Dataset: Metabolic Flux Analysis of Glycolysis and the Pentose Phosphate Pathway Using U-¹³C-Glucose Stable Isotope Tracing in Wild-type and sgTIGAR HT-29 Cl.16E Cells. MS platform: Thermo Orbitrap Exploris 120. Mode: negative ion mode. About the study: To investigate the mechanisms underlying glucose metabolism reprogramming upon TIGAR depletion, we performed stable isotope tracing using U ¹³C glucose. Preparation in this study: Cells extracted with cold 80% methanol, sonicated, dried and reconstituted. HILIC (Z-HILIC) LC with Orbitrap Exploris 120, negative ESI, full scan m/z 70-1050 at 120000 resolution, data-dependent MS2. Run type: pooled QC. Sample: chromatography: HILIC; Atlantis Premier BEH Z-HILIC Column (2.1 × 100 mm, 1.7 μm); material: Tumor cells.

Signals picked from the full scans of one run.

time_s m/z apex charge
323 339.0212 2.1e5 -
323 125.9653 5.8e5 -
323 143.9758 5.5e5 -
323 115.9207 4.9e5 -
323 522.0305 3.1e5 -
323 154.9986 3.1e5 -
323 231.9555 2.9e5 -
323 99.9258 2.4e5 -
323 516.0226 2.0e5 -
323 331.0136 1.5e6 1
323 309.0317 1.2e6 1
323 486.0330 5.2e5 1
323 508.0148 3.5e5 -
323 346.9874 3.1e5 -
323 74.0247 3.0e5 -
323 677.0503 3.0e5 1
323 641.0544 2.6e5 -
324 193.0265 1.2e6 -
324 663.0347 3.2e5 1
324 415.9910 1.9e5 -
324 154.0122 5.8e5 -
324 217.0078 1.7e6 1
324 134.8947 7.4e5 -
324 272.0541 2.2e5 -
325 307.1147 1.5e6 1
325 259.0129 8.7e5 1
325 236.0152 8.2e5 -
325 318.0184 3.3e5 -
325 194.9058 1.2e6 -
325 280.1038 3.8e5 1
325 154.0622 5.7e5 1
325 357.1038 4.6e5 1
325 392.0923 2.7e5 1
325 696.1073 1.9e5 -
326 323.0287 8.7e5 1
326 231.0622 3.6e5 1
326 714.2076 3.3e5 1
326 310.0770 3.9e5 1
326 261.0729 3.0e5 1
326 154.0622 5.7e5 1
326 239.0398 2.7e5 -
326 112.0517 4.2e5 -
327 607.1841 2.0e5 1
328 243.0623 4.8e5 1
328 143.9915 4.9e5 -
328 278.0130 3.1e5 -
328 74.0248 2.6e5 -
328 116.9725 2.5e5 -
328 193.0354 6.2e5 -
328 257.0779 3.3e5 1
329 89.0244 3.9e5 -
329 334.1257 7.5e5 1
330 188.0564 6.2e5 1
330 305.0231 4.9e5 -
330 469.0292 2.0e5 1
330 89.0244 3.2e5 -
331 112.0517 4.4e5 -
331 387.0262 3.5e5 -
331 116.9725 3.4e5 -
331 223.0200 3.1e5 -
331 74.0248 2.5e5 -
332 143.9915 6.2e5 -
332 410.9874 2.0e5 1
332 145.0507 1.9e5 -
332 134.8947 4.3e5 -
332 89.0244 3.4e5 -
332 201.0255 1.5e6 -
332 194.9058 1.3e6 -
332 130.0510 2.7e5 -
332 114.0197 2.4e5 -
333 171.0063 3.4e5 -
333 74.0247 2.4e5 -
333 78.9590 4.3e5 -
334 99.0088 1.1e6 1
334 154.0622 3.4e5 -
334 221.0043 2.5e5 -
334 280.0204 2.2e5 -
334 171.0064 9.7e5 -
334 216.9446 2.4e5 -
334 258.0385 1.1e6 1
334 343.0911 6.1e5 -
334 347.0398 3.9e5 -
335 191.0197 1.8e6 -
335 134.8947 9.4e5 -
335 111.0088 8.7e5 -
335 113.0155 5.3e5 -
335 114.0561 4.2e5 -
335 197.0398 3.1e5 -
335 115.0222 3.1e5 -
335 74.0247 2.8e5 -
335 754.0557 2.1e5 -
335 972.5565 1.9e5 -
335 87.0087 1.8e5 -
335 195.0331 8.7e5 -
335 270.9317 7.0e5 -
335 639.5487 5.3e5 2
335 112.0122 4.5e5 -
335 943.0888 4.3e5 -
335 282.0384 4.3e5 -
335 211.0013 4.1e5 -
335 328.9372 3.9e5 -
335 130.0874 3.9e5 -
335 880.0575 2.5e5 -
335 699.0265 2.4e5 -
335 965.0702 2.0e5 2
335 691.5416 1.9e5 -
335 684.0513 1.3e6 1
335 494.0470 1.2e6 1
335 705.9997 1.1e6 1
335 644.0303 9.7e5 1
335 111.0200 7.4e5 -
335 636.0434 4.6e5 2
335 961.5652 3.5e5 2
335 666.0114 3.4e5 -
335 158.9391 3.2e5 -
335 323.0287 2.9e5 -
335 617.0583 2.7e5 2
335 950.5742 2.4e5 2
335 168.9812 2.3e5 -
335 975.5596 2.3e5 2
335 688.0342 2.2e5 2
335 632.0694 2.1e5 -
335 161.0455 1.9e5 -
335 96.9696 1.4e6 -
335 203.0866 1.2e6 -
335 628.5582 1.1e6 -
335 229.0119 1.0e6 -
335 953.5782 9.9e5 2
335 201.0710 8.6e5 1
335 563.0687 8.4e5 1
335 78.9590 7.9e5 -
335 942.5870 7.7e5 1
335 964.5691 5.7e5 1
335 151.5198 5.2e5 -
335 688.9965 3.9e5 -
335 134.0472 3.6e5 -
335 650.5399 3.0e5 2
335 663.0479 2.2e5 -
335 688.0643 1.8e5 -
336 639.0474 1.2e6 1
336 710.0609 1.2e6 1
336 88.0404 7.4e5 -
336 558.0646 6.6e5 1
336 196.8949 6.0e5 -
336 726.0338 4.4e5 1
336 89.0244 4.3e5 -
336 647.0344 4.1e5 1
336 136.8917 3.1e5 -
336 691.0397 2.7e5 -
336 820.0365 2.5e5 -
336 686.0149 2.3e5 -
336 269.9161 2.0e5 -
336 333.0593 1.8e5 -
336 732.0413 1.1e6 1
336 112.0517 5.7e5 -
336 748.0152 5.0e5 -
336 713.0341 4.0e5 -
336 338.9887 3.8e5 -
336 114.0188 3.1e5 -
336 798.0546 2.5e5 -
336 116.0255 2.5e5 -
336 112.0404 2.2e5 -
336 180.9000 2.2e5 -
336 175.0159 2.1e5 -
336 154.0146 1.9e5 -
336 231.0622 7.3e5 -
336 814.0447 4.8e5 1
336 101.0244 2.9e5 -
336 217.0466 2.8e5 -
336 160.0251 2.6e5 -
336 658.0243 2.2e5 -
336 896.0482 1.8e5 -
337 194.9058 1.4e6 -
337 146.9660 1.1e6 -
337 964.0891 3.1e5 -
337 942.1075 2.8e5 -
337 195.9058 2.4e5 -
337 272.8832 2.0e5 -
337 143.9915 1.9e5 -
337 300.0490 1.6e6 1
337 603.0175 1.9e5 -
338 439.0112 4.7e5 -
338 521.0142 3.8e5 -
338 499.0322 3.8e5 -
338 454.9851 2.1e5 -
338 195.0510 2.1e5 -
338 117.0104 1.8e5 -
338 135.0210 5.8e5 -
338 398.0218 4.6e5 1
338 614.1005 4.3e5 1
338 839.0763 2.5e5 2
338 483.0423 2.4e5 -
338 137.0277 2.3e5 -
338 985.6129 2.0e5 2
338 129.0194 2.0e5 -
338 143.0462 1.8e5 -
338 671.0600 1.6e6 1
338 391.0216 1.1e6 1
338 417.0293 1.1e6 1
338 195.0331 1.0e6 -
338 985.1109 8.6e5 1
338 196.0365 8.1e5 -
338 111.0088 7.5e5 -
338 963.1291 5.7e5 1
338 314.0417 4.8e5 -
338 89.0244 4.3e5 -
338 112.0122 4.3e5 -
338 113.0155 4.2e5 -
338 197.0398 3.8e5 -
338 1007.0925 3.7e5 1
338 115.0222 3.5e5 -
338 114.0188 3.2e5 -
338 215.0674 3.2e5 -
338 263.0051 3.1e5 -
338 210.0078 2.8e5 -
338 168.9812 2.7e5 -
338 996.1007 2.5e5 1
338 828.0849 2.3e5 -
338 96.9686 2.2e5 -
338 116.0256 2.0e5 -
338 974.1190 2.0e5 -
338 1018.0826 1.9e5 -
338 395.0347 1.9e5 -
338 817.0943 1.9e5 -
338 133.0143 1.5e6 1
338 136.0243 4.9e5 -
338 115.0037 4.3e5 1
338 138.9801 3.7e5 -
338 74.0248 3.3e5 -
338 351.0001 3.2e5 -
338 665.0520 2.8e5 -
338 775.0453 2.7e5 1
338 543.0636 2.6e5 -
338 687.0341 2.5e5 -
338 131.0350 2.2e5 -
338 769.0373 1.9e5 -
338 791.0191 1.8e5 -
339 174.0408 1.1e6 1
339 693.0419 7.5e5 -
339 128.0354 5.9e5 -
339 118.0138 2.2e5 -
339 682.0500 2.2e5 -
339 156.0303 3.3e5 -
339 85.0295 2.6e5 -
339 504.0766 2.1e5 -
340 146.9660 1.3e6 -
340 194.9059 1.2e6 -
340 168.0431 8.8e5 -
340 154.0622 2.5e5 -
340 143.9915 2.3e5 -
340 116.9286 6.0e5 -
340 243.0987 3.3e5 -
340 282.9578 3.6e5 -
340 415.0624 2.4e5 -
340 229.0830 1.9e5 -
340 364.9607 1.8e5 -
341 196.0364 1.0e6 -
341 113.0155 6.2e5 -
341 197.0399 4.4e5 -
341 433.0031 3.5e5 -
341 192.0231 2.7e5 -
341 116.0256 2.4e5 -
341 304.0610 2.2e5 -
341 647.1109 1.9e5 -
341 302.0453 1.8e5 -
341 453.0181 7.7e5 -
341 195.9921 5.2e5 -
341 411.0212 5.0e5 -
341 550.9952 3.7e5 -
341 226.9963 3.6e5 -
341 168.9812 3.2e5 -
341 136.0074 2.2e5 -
341 605.1935 2.0e5 -
341 202.9689 1.1e6 -
341 174.9468 6.1e5 -
341 338.9888 2.8e5 -
341 178.8843 1.8e6 -
341 393.1085 1.1e6 1
341 273.0381 7.7e5 -
341 160.9296 4.2e5 -
341 434.8517 2.9e5 -
341 237.0170 2.2e5 -
342 345.0088 1.8e6 -
342 412.8697 1.2e6 -
342 684.8307 3.5e5 -
342 804.7893 3.3e5 -
342 618.7857 2.2e5 -
342 296.8948 1.2e6 -
342 488.8772 1.1e6 -
342 804.2178 7.2e5 -
342 318.9198 5.5e5 -
342 397.8897 5.1e5 -
342 554.7789 3.5e5 -
342 526.9999 3.0e5 -
342 528.0036 2.3e5 -
342 518.8450 2.8e5 -
342 474.8125 2.4e5 -
342 632.7824 2.3e5 -
342 496.8630 2.2e5 -
342 280.9465 1.9e5 -
342 196.9507 1.0e6 -
342 260.9391 6.1e5 -
342 586.8542 5.7e5 -
342 607.2257 2.2e5 -
342 200.9221 2.2e5 -
342 428.8475 1.8e5 -
342 238.9104 1.8e5 -
343 203.0866 1.6e6 -
343 201.0709 9.1e5 -
343 534.8048 6.9e5 -
343 88.0404 6.6e5 -
343 610.7997 4.4e5 -
343 608.8360 4.2e5 -
343 706.8129 3.9e5 -
343 420.8680 3.2e5 -
343 458.8098 3.1e5 -
343 805.2213 2.5e5 -
343 732.7217 2.5e5 -
343 247.0320 2.3e5 -
343 335.8790 2.2e5 -
343 413.8706 2.1e5 -
343 452.8020 2.1e5 -
343 630.8182 7.7e5 -
343 330.8793 6.2e5 -
343 232.9024 5.5e5 -
343 676.7453 3.5e5 -
343 316.9096 3.2e5 -
343 532.8410 1.2e6 -
343 254.9132 1.0e6 -
343 510.8590 6.1e5 -
343 298.8584 4.4e5 -
343 258.9265 2.4e5 -
343 428.8561 2.3e5 -
343 798.6671 1.8e5 -
343 202.9323 6.8e5 -
343 728.7953 6.0e5 -
343 203.0822 5.1e5 -
343 556.7867 4.9e5 -
343 178.9727 3.6e5 -
343 668.8150 2.7e5 -
343 300.9093 2.5e5 -
343 652.7557 2.1e5 -
344 532.8286 3.1e5 -
344 826.7717 2.6e5 -
344 195.9506 2.3e5 -
344 654.7635 3.6e5 -
344 188.9533 1.9e5 -
344 194.9004 7.9e5 -
344 548.8151 3.2e5 -
345 191.0197 1.4e6 -
345 229.0119 1.1e6 -
345 535.0372 9.6e5 1
345 641.0907 2.5e5 -
345 193.0264 1.4e6 -
345 152.9863 8.1e5 -
345 848.7535 3.0e5 -
345 450.8381 3.2e5 -
345 690.7965 2.1e5 -
346 509.9877 1.9e5 -
346 322.0445 9.6e5 1
346 711.1168 4.2e5 1
346 831.0760 3.1e5 1
346 486.0418 1.8e5 -
346 191.0197 1.3e6 -
346 733.0991 5.4e5 -
346 370.0544 4.4e5 -
346 772.7595 3.0e5 -
346 635.1219 2.7e5 1
346 652.8004 6.6e5 -
346 750.7774 4.1e5 -
346 870.7355 2.0e5 -
346 641.8083 1.9e5 -
347 336.8874 1.7e6 -
347 194.9004 9.5e5 -
347 554.8229 8.8e5 -
347 456.8462 6.8e5 -
347 318.8769 6.5e5 -
347 166.9751 4.9e5 -
347 179.8844 2.8e5 -
347 352.8613 2.7e5 -
347 296.9825 2.3e5 -
347 135.0210 1.9e5 -
347 115.0037 8.5e5 -
347 421.0658 7.3e5 -
347 198.8932 5.2e5 -
347 674.7825 2.9e5 -
347 570.7970 1.9e5 -
347 168.9812 8.0e5 -
347 265.1479 4.1e5 -
347 576.8052 3.1e5 -
347 298.9893 2.7e5 -
347 296.8202 2.4e5 1
348 238.9104 1.8e5 -
348 88.0404 5.6e5 -
348 782.9850 5.2e5 -
348 563.0318 4.5e5 1
348 902.9426 3.8e5 -
348 134.8947 2.8e5 -
348 924.9244 2.7e5 -
348 96.9601 1.2e6 -
